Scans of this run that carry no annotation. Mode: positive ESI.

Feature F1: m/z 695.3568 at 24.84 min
[184.1007:15];
[371.3647:10];
[372.3281:8];
[419.5067:7];
[438.3597:7];
[439.3042:13];
[441.3537:6];
[505.5963:9];
[537.5060:7];
[549.5626:7];
[571.6242:18];
[572.5016:11];
[579.4933:7];
[597.6208:26];
[608.6378:10];
[619.5764:13];
[621.5356:30];
[622.5172:22];
[633.5789:6];
[634.6888:9];
[635.6350:28];
[636.5845:15];
[637.5226:29];
[638.5711:7];
[639.4861:28];
[649.6569:8];
[658.8799:7];
[659.6959:9];
[660.8022:9];
[661.6881:7];
[662.6470:13];
[663.5686:15];
[676.5888:35];
[677.5928:100];
[678.5740:41];
[686.3449:7]

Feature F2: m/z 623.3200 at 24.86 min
[433.1527:1];
[434.1566:1];
[435.1594:1];
[565.2476:1];
[566.2504:10];
[567.2535:16];
[623.3151:100]

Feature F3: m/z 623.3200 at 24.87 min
[416.2807:2];
[565.3652:13];
[566.3836:100];
[567.3533:92];
[568.1956:3];
[605.6450:1]

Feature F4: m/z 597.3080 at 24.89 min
[267.3205:7];
[299.1490:6];
[335.3331:6];
[339.2776:7];
[340.1934:15];
[341.2585:30];
[342.1906:6];
[351.3305:8];
[353.3357:10];
[355.2490:6];
[359.4066:6];
[371.2636:10];
[391.4260:7];
[423.2584:6];
[439.4088:7];
[465.8392:7];
[477.4117:6];
[485.4725:9];
[499.4317:7];
[503.5715:7];
[509.4028:7];
[521.5335:7];
[523.4902:16];
[536.6794:14];
[537.5169:34];
[538.5925:8];
[539.4972:21];
[540.1530:6];
[541.3071:38];
[560.2772:6];
[561.5967:12];
[563.5036:7];
[565.4482:16];
[578.5401:38];
[579.4760:100];
[580.4739:29]

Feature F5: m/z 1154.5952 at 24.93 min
[285.1821:18];
[309.2262:19];
[438.1586:41];
[504.4457:16];
[512.5847:22];
[548.3978:21];
[554.5173:16];
[574.3395:22];
[671.7283:25];
[701.5844:17];
[737.5677:29];
[739.6002:24];
[784.7485:28];
[834.4976:17];
[867.8575:22];
[876.9575:55];
[896.7659:24];
[898.2029:25];
[899.1893:29];
[907.2062:23];
[995.9841:19];
[1022.7775:33];
[1042.8470:36];
[1050.0430:24];
[1057.0007:39];
[1067.7468:52];
[1069.1530:40];
[1094.7235:25];
[1096.5171:19];
[1106.1459:28];
[1108.0096:49];
[1122.4509:22];
[1132.6892:59];
[1136.5891:37];
[1137.7689:100];
[1145.4015:43]

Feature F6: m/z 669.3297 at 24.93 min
[181.0257:18];
[227.0463:1];
[245.0932:6];
[283.1090:5];
[297.1246:2];
[301.1559:12];
[313.1195:12];
[327.1351:1];
[339.1712:1];
[369.1816:90];
[383.1974:2];
[501.1429:6];
[557.2057:45];
[613.2679:100];
[637.3033:2];
[669.3303:32]

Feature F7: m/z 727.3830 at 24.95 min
[95.0855:2];
[102.1280:2];
[106.8972:2];
[118.1224:3];
[123.0424:2];
[146.9812:5];
[160.9496:2];
[184.0728:43];
[185.0770:3];
[257.9427:2];
[271.0948:2];
[290.8778:2];
[301.0008:2];
[301.1519:2];
[309.2802:2];
[320.3014:2];
[369.1813:29];
[395.1173:2];
[408.2403:2];
[420.6863:2];
[430.1648:2];
[543.3964:5];
[543.4889:4];
[544.4010:7];
[557.2033:11];
[606.5532:3];
[607.5615:4];
[613.2672:96];
[628.5529:3];
[629.5433:2];
[643.2914:3];
[669.3297:100]

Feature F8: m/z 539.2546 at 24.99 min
[131.0177:4];
[141.0021:1];
[144.0964:2];
[159.0228:39];
[159.8001:1];
[174.9618:13];
[184.1468:2];
[231.0296:30];
[253.0999:16];
[281.1786:1];
[281.9975:1];
[283.2325:14];
[284.1905:8];
[287.1250:2];
[379.4038:5];
[380.3633:1];
[389.2172:1];
[426.4864:1];
[465.4905:1];
[479.4018:2];
[481.4070:2];
[483.2113:100];
[484.1537:2];
[503.4956:1];
[505.3004:1];
[506.1557:8];
[507.2785:1];
[520.5084:12];
[521.4919:85];
[522.3817:64];
[523.2762:1]

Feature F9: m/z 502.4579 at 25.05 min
[140.0991:7];
[251.1709:4];
[277.1957:2];
[363.3516:52];
[364.1742:2];
[389.4109:9];
[390.3961:100];
[391.2878:3];
[439.4188:1];
[444.4938:1];
[467.3170:2];
[483.6601:1];
[484.4579:9];
[485.3939:13]

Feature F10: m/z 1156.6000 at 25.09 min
[333.2249:20];
[536.3221:18];
[572.9521:18];
[576.3469:22];
[580.1939:11];
[732.5846:8];
[750.4158:11];
[751.7686:20];
[765.2306:11];
[781.7811:11];
[806.7714:8];
[832.2611:15];
[837.6479:8];
[849.7870:14];
[856.6647:8];
[874.1405:15];
[877.9124:22];
[896.4883:8];
[900.5890:29];
[906.6945:13];
[951.5851:9];
[1001.5977:11];
[1006.7539:18];
[1017.6816:12];
[1053.5039:8];
[1062.0342:21];
[1067.8655:33];
[1069.9695:23];
[1071.5504:36];
[1088.8131:13];
[1098.7021:30];
[1112.1104:11];
[1118.7445:9];
[1128.6150:13];
[1138.8667:100];
[1139.6509:43]

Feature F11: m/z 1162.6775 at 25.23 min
[199.1685:100];
[200.1721:30];
[201.1745:10];
[207.8279:9];
[227.1999:82];
[228.2030:48];
[328.7795:10];
[408.8669:10];
[439.0377:10];
[472.1927:12];
[478.1749:10];
[606.5275:10];
[671.2950:10];
[697.4800:10];
[806.5612:11];
[972.5441:11];
[979.6003:10];
[1159.4518:13]

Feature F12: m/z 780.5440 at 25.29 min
[171.1101:36];
[184.0815:1];
[199.1357:3];
[227.1895:100];
[309.3479:3];
[425.3745:1];
[431.3503:3];
[487.4153:6];
[581.4819:2];
[720.5073:1];
[721.5847:4];
[722.7692:2];
[748.8541:1];
[761.9484:1];
[762.7004:5];
[763.5952:50]

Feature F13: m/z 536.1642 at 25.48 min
[147.0653:4];
[149.0446:64];
[167.0551:17];
[221.0840:11];
[223.0631:9];
[225.0424:8];
[239.0944:6];
[281.0506:63];
[283.0305:2];
[285.0101:1];
[299.0611:100];
[310.2335:1];
[311.2385:1];
[311.2737:1];
[320.9176:1];
[324.9861:2];
[326.9650:8];
[341.0172:7];
[344.9759:33];
[355.0695:3];
[358.8448:1];
[359.0279:14];
[399.0057:1];
[407.3265:1];
[415.0357:19];
[417.8564:4]

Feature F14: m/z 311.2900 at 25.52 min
[81.0887:3];
[95.1101:9];
[97.0677:12];
[109.0876:14];
[111.1270:8];
[123.1241:10];
[125.1283:9];
[127.1292:5];
[135.1358:3];
[137.1309:8];
[139.0836:2];
[141.0746:3];
[149.1306:22];
[151.1307:14];
[153.1547:4];
[163.1175:5];
[167.1143:13];
[177.1429:10];
[179.2054:13];
[181.1809:3];
[183.1974:4];
[191.1665:40];
[205.2355:6];
[209.1565:3];
[219.2403:4];
[223.2568:3];
[227.2818:3];
[235.2303:10];
[237.1871:7];
[247.2648:3];
[251.2556:3];
[255.1166:7];
[265.2937:9];
[275.2986:76];
[279.2896:7];
[293.2737:100]

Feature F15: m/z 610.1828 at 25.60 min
[117.0545:2];
[149.0445:19];
[167.0550:5];
[184.0731:1];
[221.0839:28];
[225.0423:3];
[227.2001:2];
[239.0943:18];
[266.9983:5];
[268.9771:1];
[281.0504:14];
[283.2626:11];
[285.0089:35];
[299.0609:23];
[309.2780:3];
[310.2817:4];
[311.2850:1];
[326.9653:1];
[344.9755:7];
[355.0692:100];
[359.0276:1];
[373.0799:2];
[400.9837:12];
[415.0354:10];
[418.9941:8];
[489.0559:2];
[497.3956:1];
[526.3618:1]

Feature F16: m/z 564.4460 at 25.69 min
[309.2958:26];
[546.8615:12];
[547.4637:100];
[548.0989:4]

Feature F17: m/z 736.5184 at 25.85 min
[171.0525:40];
[184.0446:2];
[199.1722:4];
[227.1639:100];
[227.9627:2];
[309.3526:2];
[431.3583:3];
[487.3922:4];
[593.5923:1];
[638.7142:1];
[654.4734:9];
[676.4857:2];
[677.4918:2];
[678.6002:2];
[687.6031:1];
[700.4650:1];
[702.6345:1];
[704.4998:2];
[717.8936:2];
[718.7280:9];
[719.5966:76]

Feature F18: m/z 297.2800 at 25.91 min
[109.0917:2];
[123.1360:5];
[125.1370:5];
[135.1369:5];
[137.0858:3];
[139.1253:3];
[141.1530:2];
[151.1493:5];
[153.1046:3];
[157.1133:3];
[169.1102:2];
[171.0901:4];
[179.1817:3];
[185.1382:4];
[187.2398:2];
[193.1850:2];
[195.2027:3];
[205.2055:3];
[207.2350:3];
[209.1920:6];
[213.1804:3];
[219.2018:3];
[223.1751:2];
[227.2697:5];
[233.2729:6];
[235.1822:2];
[237.1425:8];
[239.2129:2];
[241.0260:7];
[251.2758:14];
[253.1420:2];
[255.2362:5];
[261.2945:25];
[262.0334:2];
[279.2574:100];
[280.1484:5]

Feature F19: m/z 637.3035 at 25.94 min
[147.1164:2];
[184.0727:1];
[239.0461:1];
[295.1083:1];
[337.0228:7];
[353.1867:1];
[393.0849:16];
[469.1162:4];
[525.1791:39];
[581.2406:100];
[637.3014:13]

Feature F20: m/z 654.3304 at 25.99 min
[309.2819:1];
[310.3417:1];
[311.3279:1];
[371.4001:2];
[397.3904:1];
[398.2893:2];
[481.4094:2];
[484.2679:1];
[486.5118:2];
[501.5316:4];
[511.3749:1];
[522.4026:2];
[536.3141:1];
[541.3478:2];
[542.5389:7];
[549.6390:1];
[552.4729:1];
[569.1984:2];
[573.9253:2];
[578.4926:1];
[579.4401:2];
[580.6043:3];
[581.4908:6];
[582.6824:2];
[591.4836:2];
[594.5892:3];
[595.4515:1];
[596.5434:26];
[597.5738:4];
[598.4513:2];
[601.6876:1];
[609.5912:1];
[619.5858:3];
[627.3698:1];
[636.4003:19];
[637.4856:100]

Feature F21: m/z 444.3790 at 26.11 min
[163.2102:3];
[196.1699:3];
[216.1790:4];
[237.0693:3];
[248.2563:3];
[257.2956:3];
[271.1345:3];
[278.3024:3];
[304.3433:20];
[311.3295:3];
[312.1734:4];
[318.2915:5];
[324.3583:20];
[325.3451:15];
[327.3498:4];
[341.2757:4];
[356.4137:3];
[359.2276:4];
[370.3178:5];
[372.3593:6];
[380.2997:3];
[381.4626:6];
[384.3794:16];
[385.3719:6];
[386.3197:12];
[388.3869:18];
[393.3564:4];
[400.3784:4];
[402.3685:3];
[409.4395:17];
[412.4113:8];
[414.4756:5];
[416.0907:5];
[426.3852:100];
[427.3328:91];
[428.0459:8]

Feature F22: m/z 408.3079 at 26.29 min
[109.1000:3];
[123.1547:4];
[168.1891:2];
[193.1909:2];
[206.2498:2];
[220.1622:19];
[221.2049:92];
[222.1783:22];
[248.2701:9];
[249.2384:29];
[250.2324:100];
[251.2923:4];
[266.1948:75];
[267.1588:12];
[268.3202:2];
[278.3224:3];
[293.2861:2];
[294.2840:8];
[295.1799:3];
[348.3737:5];
[349.3795:4];
[350.3780:4];
[351.3651:3];
[352.3306:2];
[362.3792:71];
[363.3634:12];
[364.4077:4];
[371.3863:2];
[376.4158:2];
[378.3408:2];
[379.4263:2];
[380.4017:2];
[389.4057:27];
[390.4303:41];
[391.3463:12];
[406.4012:16]

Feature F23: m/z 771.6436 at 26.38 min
[309.1496:16];
[326.2578:13];
[425.3227:15];
[431.4639:14];
[494.3984:15];
[502.8410:13];
[545.4623:14];
[551.8219:13];
[567.6255:15];
[582.7766:14];
[592.5421:20];
[601.6538:14];
[630.7049:31];
[639.5452:29];
[641.5435:28];
[651.6741:13];
[655.6143:16];
[659.6614:65];
[660.5481:15];
[668.7648:15];
[673.7354:27];
[684.5468:15];
[687.6705:13];
[695.7175:17];
[708.8995:13];
[711.4064:35];
[712.4762:23];
[713.6987:35];
[714.5940:22];
[715.4791:16];
[725.5029:17];
[740.9615:18];
[753.6189:100];
[754.5970:53];
[759.9626:12];
[762.5010:32]

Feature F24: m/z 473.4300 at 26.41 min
[123.1109:8];
[173.1363:4];
[191.1255:4];
[209.1505:4];
[244.1517:14];
[251.1702:5];
[253.1831:4];
[267.2531:6];
[286.2403:4];
[287.2337:5];
[329.1959:4];
[342.2944:5];
[347.2013:10];
[353.2675:4];
[355.2647:4];
[361.3693:4];
[375.3528:4];
[386.3519:6];
[387.3248:4];
[389.1835:6];
[399.3107:5];
[400.3802:4];
[403.3814:4];
[413.3528:14];
[415.4209:14];
[416.4820:5];
[417.2852:56];
[427.4176:8];
[429.4967:7];
[437.4069:7];
[438.3121:5];
[441.4117:6];
[445.5142:4];
[454.3876:4];
[455.3871:100];
[456.3289:57]

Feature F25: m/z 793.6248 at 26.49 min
[184.0260:18];
[379.2365:15];
[443.4835:12];
[509.6168:16];
[523.3286:18];
[538.6494:18];
[549.4684:15];
[567.3268:13];
[577.3831:16];
[606.6611:34];
[607.7334:15];
[608.6843:100];
[649.6149:21];
[651.6475:13];
[659.6265:11];
[672.7456:12];
[680.7037:13];
[681.7823:19];
[695.6372:17];
[706.4205:20];
[717.6932:18];
[718.4650:11];
[719.6959:18];
[721.5574:17];
[723.1819:16];
[728.8181:11];
[733.5161:25];
[734.8687:11];
[735.6201:22];
[746.0486:18];
[757.5747:32];
[761.7798:23];
[765.6390:13];
[766.4541:11];
[775.7250:98];
[776.7206:39]

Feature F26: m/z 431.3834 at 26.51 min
[95.0852:2];
[97.1013:2];
[98.9841:80];
[109.1010:3];
[123.0803:4];
[123.1167:4];
[137.0960:1];
[137.1316:2];
[149.0453:2];
[149.0595:3];
[165.1267:1];
[208.9524:21];
[210.9500:9];
[245.1529:3];
[311.2939:31];
[312.2970:100];
[320.9191:2];
[342.0186:1];
[343.0157:3];
[359.0259:1];
[360.0292:1];
[361.0245:7];
[413.0757:3]

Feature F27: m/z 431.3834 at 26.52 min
[95.0950:3];
[123.1234:3];
[131.1157:5];
[147.1030:3];
[149.1319:6];
[163.1295:10];
[173.1464:25];
[181.2198:5];
[191.2071:6];
[193.2038:3];
[208.2077:5];
[209.1420:17];
[211.0522:3];
[226.1935:5];
[227.1537:4];
[228.2142:18];
[242.8063:3];
[244.1382:100];
[245.2273:6];
[305.3277:3];
[311.3299:48];
[312.3336:61];
[318.9752:23];
[320.9963:34];
[321.9933:3];
[341.2234:2];
[343.1537:9];
[371.2877:2];
[373.4512:3];
[375.2757:4];
[385.3530:2];
[386.4086:3];
[395.3330:3];
[403.4109:8];
[413.3544:32];
[414.2644:5]

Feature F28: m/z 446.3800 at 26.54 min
[95.0864:5];
[106.9020:4];
[109.1013:8];
[149.0595:9];
[149.1324:4];
[150.0647:4];
[176.9926:9];
[189.1021:4];
[217.7592:5];
[297.2780:34];
[337.6553:4];
[345.2389:36];
[346.2417:100];
[360.0288:5];
[362.4233:3];
[390.2214:5];
[416.3193:13];
[428.3123:15];
[428.3606:7]

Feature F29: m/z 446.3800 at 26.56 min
[109.0887:2];
[177.0998:5];
[244.1183:5];
[245.2326:5];
[250.1975:2];
[275.2627:4];
[297.1602:14];
[315.2940:3];
[317.2328:4];
[318.2200:2];
[320.3870:4];
[330.0887:2];
[342.1255:4];
[345.2738:26];
[346.2559:30];
[348.2804:4];
[355.2293:8];
[359.2871:2];
[369.2788:4];
[370.3532:3];
[372.3536:3];
[373.3028:4];
[383.3902:5];
[389.4360:6];
[390.2483:11];
[399.1732:3];
[404.3872:3];
[410.3820:3];
[411.3130:9];
[416.4620:7];
[418.4610:3];
[427.4576:7];
[428.3973:56];
[429.3218:55];
[430.1264:100];
[437.6905:7]

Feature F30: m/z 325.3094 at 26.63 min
[93.0697:10];
[95.0854:82];
[97.1010:60];
[99.0802:23];
[107.0853:27];
[109.1009:98];
[111.0802:35];
[111.1166:36];
[113.0958:13];
[115.0750:10];
[121.1009:41];
[123.1165:92];
[125.0957:12];
[125.1322:16];
[127.1113:7];
[129.0907:44];
[135.0801:15];
[135.1165:29];
[137.1321:42];
[139.1113:19];
[149.1321:31];
[151.1477:23];
[153.1269:12];
[157.1219:25];
[163.1476:21];
[165.1632:15];
[171.1375:10];
[177.1636:10];
[181.1584:7];
[191.1790:9];
[205.1946:7];
[282.3142:11];
[289.2884:14];
[293.2942:9];
[307.2983:14];
[325.3062:100]

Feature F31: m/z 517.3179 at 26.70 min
[233.1528:6];
[251.0450:16];
[267.1978:4];
[277.2008:4];
[303.2225:4];
[311.2204:4];
[327.2766:5];
[351.3770:5];
[355.2399:5];
[356.2648:10];
[377.1940:45];
[387.2453:5];
[391.2195:39];
[399.3889:6];
[401.3502:4];
[404.2784:5];
[417.4691:5];
[429.2837:5];
[431.4210:4];
[433.4142:6];
[443.3931:6];
[455.4765:4];
[457.4112:11];
[458.4730:5];
[459.3968:18];
[460.4327:8];
[461.3968:22];
[471.4400:13];
[473.4279:9];
[481.4930:14];
[482.3195:5];
[485.3960:8];
[489.4685:5];
[498.4486:22];
[499.4517:100];
[500.3129:26]

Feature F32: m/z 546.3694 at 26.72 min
[171.1740:2];
[227.1588:3];
[255.2075:4];
[256.2997:3];
[390.2418:2];
[402.4765:2];
[403.2563:3];
[406.4103:3];
[416.3094:2];
[417.3091:2];
[433.4688:2];
[434.3769:3];
[444.3742:2];
[454.6974:2];
[455.4583:7];
[459.3712:17];
[460.4886:3];
[484.3017:2];
[485.3637:3];
[486.4604:7];
[487.4402:18];
[488.4766:8];
[489.7150:2];
[490.3901:4];
[493.3097:2];
[500.4548:2];
[501.5555:2];
[503.2183:3];
[510.6064:15];
[511.5029:9];
[514.0617:2];
[527.4635:19];
[528.5055:59];
[529.4417:100];
[537.1888:4];
[538.0548:5]

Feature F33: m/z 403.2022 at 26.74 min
[149.0976:1];
[253.2075:2];
[281.2786:1];
[291.1053:4];
[300.3413:2];
[329.0600:6];
[343.2843:1];
[347.1464:100];
[347.8176:5];
[357.3287:1];
[361.3675:1];
[367.4483:1];
[384.3692:3];
[385.3783:13];
[386.3062:2]

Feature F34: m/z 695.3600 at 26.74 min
[102.1275:100];
[123.1163:3];
[171.1367:5];
[172.1418:2];
[184.0729:23];
[185.0768:2];
[211.0824:2];
[227.2008:6];
[228.2048:4];
[280.9972:2];
[309.2781:4];
[310.2851:3];
[321.7036:2];
[350.1260:3];
[353.1867:6];
[403.9509:2];
[451.6740:2];
[486.8692:2];
[513.2813:2];
[535.5516:2];
[573.9047:2];
[577.4273:2];
[581.2752:13];
[635.5218:3];
[637.3402:77];
[679.3712:2]

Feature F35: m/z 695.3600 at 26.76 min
[309.3309:1];
[311.3150:1];
[371.3018:2];
[391.2763:1];
[464.7468:2];
[507.4005:1];
[563.4525:1];
[565.4393:2];
[575.6211:1];
[577.5814:1];
[580.5829:2];
[581.8378:1];
[582.5956:2];
[592.9016:2];
[593.6667:3];
[594.6673:2];
[597.7417:4];
[601.5570:1];
[605.6967:1];
[607.2983:2];
[617.5576:1];
[621.6333:3];
[634.4377:3];
[635.5552:5];
[636.7010:4];
[637.4758:100];
[638.5954:1];
[639.4562:3];
[660.6476:2];
[676.7422:5];
[677.6620:13];
[678.6497:5]

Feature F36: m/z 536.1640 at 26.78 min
[104.1069:6];
[147.0654:4];
[149.0446:55];
[167.0551:14];
[184.0732:2];
[221.0840:11];
[223.0631:11];
[225.0425:4];
[239.0945:7];
[281.0506:65];
[283.0301:1];
[283.2630:1];
[297.0816:2];
[299.0612:100];
[320.9193:1];
[326.9648:5];
[341.0169:8];
[344.9759:21];
[355.0691:2];
[359.0278:17];
[399.0060:1];
[415.0358:49];
[417.8564:3];
[476.8696:4];
[503.1076:3]

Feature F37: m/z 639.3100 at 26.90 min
[102.0902:2];
[148.1185:2];
[165.0305:25];
[166.0336:9];
[167.0353:2];
[229.0989:3];
[230.1004:3];
[241.0615:10];
[242.0651:6];
[243.0680:2];
[297.1235:10];
[298.1274:11];
[299.1300:8];
[311.2945:2];
[337.0260:2];
[338.0245:2];
[353.1866:43];
[354.1895:82];
[355.1924:70];
[376.2554:3];
[393.0853:2];
[394.0901:4];
[395.0917:4];
[510.3674:13];
[525.2219:2];
[526.1665:3];
[526.2247:15];
[527.1639:8];
[527.2283:26];
[581.2850:3];
[582.2102:3];
[582.2859:26];
[583.2070:12];
[583.2898:100];
[594.4238:10];
[611.3311:3]

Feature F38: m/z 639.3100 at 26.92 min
[313.3918:1];
[353.2819:3];
[354.2077:5];
[355.2359:4];
[526.3127:2];
[527.2865:4];
[579.5244:3];
[580.6475:1];
[581.5016:3];
[582.3683:21];
[583.3431:100];
[584.4627:1];
[594.4691:36];
[595.5001:2];
[607.6771:1];
[611.4744:2];
[620.6648:1];
[621.6034:6];
[622.4588:1]

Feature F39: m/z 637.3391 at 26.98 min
[147.1166:2];
[165.0308:14];
[229.0984:3];
[239.0826:2];
[241.0619:7];
[297.1244:12];
[337.0232:4];
[353.1870:100];
[393.0851:9];
[469.1126:2];
[469.1555:2];
[525.1636:15];
[525.2269:21];
[581.0438:1];
[581.2122:27];
[581.2894:79];
[581.4249:1];
[581.4655:1];
[637.3428:95]

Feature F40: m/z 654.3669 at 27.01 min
[241.1949:3];
[255.1953:4];
[283.2545:3];
[310.3755:2];
[311.2415:4];
[337.2599:2];
[353.4081:3];
[367.3965:5];
[368.2944:3];
[386.3323:3];
[391.1914:2];
[447.2152:6];
[448.2564:5];
[452.7095:2];
[523.0042:3];
[542.4840:9];
[554.5609:3];
[556.5710:2];
[581.6425:4];
[582.6105:13];
[593.4296:2];
[594.5633:5];
[595.5610:12];
[596.4733:11];
[597.3481:39];
[598.3292:100];
[599.2781:8];
[600.5569:2];
[616.0309:3];
[619.4492:2];
[621.6837:4];
[622.4023:8];
[635.7012:3];
[636.5081:19];
[637.4028:89];
[645.5995:5]

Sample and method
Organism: Homo sapiens
MS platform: LTQ Orbitrap Velos
Time: 48 h
Material: primary lung fibroblasts
Treatment: mock infection (control)
Method: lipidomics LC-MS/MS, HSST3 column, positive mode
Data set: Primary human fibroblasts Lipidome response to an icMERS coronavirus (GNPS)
